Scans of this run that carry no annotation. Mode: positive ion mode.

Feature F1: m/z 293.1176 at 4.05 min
71.049,116 83.049,231 85.027,999 97.061,75 99.042,130 109.026,112
111.042,694 125.056,113 127.037,199 129.052,456 137.057,102 147.064,156
153.051,540 171.062,320

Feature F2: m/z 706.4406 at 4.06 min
129.099,5 263.134,24 704.424,6 706.440,999

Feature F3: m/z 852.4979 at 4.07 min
852.499,999 852.888,25 852.990,17

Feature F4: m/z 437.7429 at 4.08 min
85.027,123 98.095,47 111.041,26 129.052,104 147.062,38 183.173,28
398.334,999 399.339,337 400.344,69 437.745,80

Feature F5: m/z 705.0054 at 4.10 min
70.064,43 84.079,55 86.095,39 120.077,69 129.100,193 136.073,221
137.077,36 226.114,47 235.104,45 263.135,999 264.138,168 359.150,53
474.175,46 589.199,37

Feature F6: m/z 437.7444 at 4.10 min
71.048,32 85.027,83 98.092,38 129.053,61 129.100,60 136.071,37
165.161,52 183.171,81 239.087,32 380.327,40 398.336,999 399.338,291
400.341,75 437.747,43

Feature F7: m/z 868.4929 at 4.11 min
866.478,20 868.493,999

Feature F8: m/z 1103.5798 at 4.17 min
163.059,22 186.122,21 197.126,31 204.086,27 425.234,60 472.201,23
539.366,18 567.356,43 1038.540,19 1094.079,19 1094.569,25 1095.065,24
1095.569,19 1103.579,999

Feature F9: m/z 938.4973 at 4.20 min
894.510,45 895.514,23 896.515,8 938.499,999

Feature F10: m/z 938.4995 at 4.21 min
189.073,6 380.325,6 398.338,5 894.511,58 895.513,27 896.518,10
938.499,999

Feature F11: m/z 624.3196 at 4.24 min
129.100,21 173.126,29 245.124,23 393.965,21 455.982,21 475.987,24
477.982,41 540.000,111 558.009,37 622.021,999

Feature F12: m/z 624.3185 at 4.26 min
393.965,24 455.982,23 475.987,23 477.984,40 539.999,103 558.008,37
622.021,999

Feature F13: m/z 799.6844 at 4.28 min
86.094,281 120.078,301 129.100,393 183.147,246 185.162,846 199.105,502
211.141,303 213.155,999 227.100,784 229.112,299 326.167,249 514.364,684
718.622,238 746.899,187

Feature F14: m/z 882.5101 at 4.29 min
86.096,7 129.100,7 169.127,8 197.127,7 271.199,5 461.276,7
623.030,5 880.493,17 882.510,999

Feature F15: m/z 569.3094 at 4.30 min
85.025,132 110.069,112 129.098,142 135.111,142 145.046,273 149.129,70
153.124,76 163.058,135 185.157,75 191.176,646 209.187,799 210.192,85
227.197,999 228.199,171

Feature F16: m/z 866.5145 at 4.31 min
116.068,16 120.079,8 129.099,5 136.075,9 187.141,7 217.132,10
245.125,10 509.271,11 864.501,11 866.517,999

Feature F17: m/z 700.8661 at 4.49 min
120.079,515 130.048,434 147.074,999 185.161,185 213.157,132 244.090,212
294.141,801 295.144,168 326.166,405 327.197,142 358.132,227 425.234,193
440.210,121 570.280,198

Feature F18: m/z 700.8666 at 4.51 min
120.079,527 130.048,473 147.074,999 185.162,198 213.157,172 244.090,201
277.115,154 294.141,766 295.144,133 326.168,420 327.196,147 358.131,195
425.234,180 570.282,198

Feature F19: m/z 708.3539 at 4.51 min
120.079,999 147.073,420 216.095,407 228.131,669 229.116,671 240.094,448
244.089,914 246.142,398 276.132,415 294.139,402 326.167,991 356.185,376
358.131,532 425.232,421

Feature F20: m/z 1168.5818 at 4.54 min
228.132,670 260.193,278 487.317,292 542.249,490 655.331,262 673.379,999
674.382,335 772.449,563 900.505,826 901.507,435 999.574,698 1000.574,332
1112.652,413 1168.578,564

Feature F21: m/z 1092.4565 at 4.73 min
86.096,185 116.069,999 120.079,143 136.074,282 143.115,97 187.141,191
215.136,98 229.151,433 237.121,91 1059.185,65 1063.203,65 1063.695,82
1063.946,84 1092.462,480

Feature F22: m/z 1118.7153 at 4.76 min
86.095,277 116.068,999 120.078,125 136.074,279 187.142,175 229.151,368
1105.210,97 1113.463,81 1113.709,118 1113.960,135 1114.216,156 1114.460,152
1114.710,74 1118.718,159

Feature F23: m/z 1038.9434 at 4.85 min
116.069,366 120.079,530 136.073,94 177.100,999 187.142,72 205.094,239
206.094,81 229.149,179 230.160,60 234.142,92 237.119,216 286.101,50
288.127,105 306.143,216

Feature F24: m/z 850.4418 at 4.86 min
120.079,734 229.116,999 258.106,834 276.131,624 358.181,541

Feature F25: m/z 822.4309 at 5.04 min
119.048,204 120.078,118 183.113,48 203.051,61 243.131,77 244.089,64
283.114,331 284.118,67 326.167,60 358.135,68 371.192,50 389.199,73
425.153,999 426.158,72

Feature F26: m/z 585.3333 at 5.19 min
115.036,61 123.115,457 159.065,60 162.072,54 202.106,392 216.119,516
217.123,66 324.213,408 331.182,75 371.214,999 372.219,92 425.153,124
585.331,574

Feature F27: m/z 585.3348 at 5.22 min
123.115,191 159.062,134 176.089,42 202.107,59 216.120,999 217.125,116
242.141,59 324.215,36 371.214,106 585.330,208

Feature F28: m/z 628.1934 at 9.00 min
223.063,600 224.062,115 225.043,238 266.997,121 281.051,174 285.008,401
299.060,576 300.062,156 355.069,999 356.069,333 357.066,185 359.026,190
371.101,218 429.088,112

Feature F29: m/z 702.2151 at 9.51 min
223.062,328 225.043,215 281.049,218 285.007,219 299.061,502 300.062,158
341.016,155 355.070,999 356.071,400 357.067,240 359.029,396 360.029,215
371.098,317 429.085,313

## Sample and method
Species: Solanum tuberosum
Instrument: maXis
Preparation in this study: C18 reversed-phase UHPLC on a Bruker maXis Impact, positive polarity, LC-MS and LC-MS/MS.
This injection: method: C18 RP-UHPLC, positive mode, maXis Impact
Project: Food potato 2018
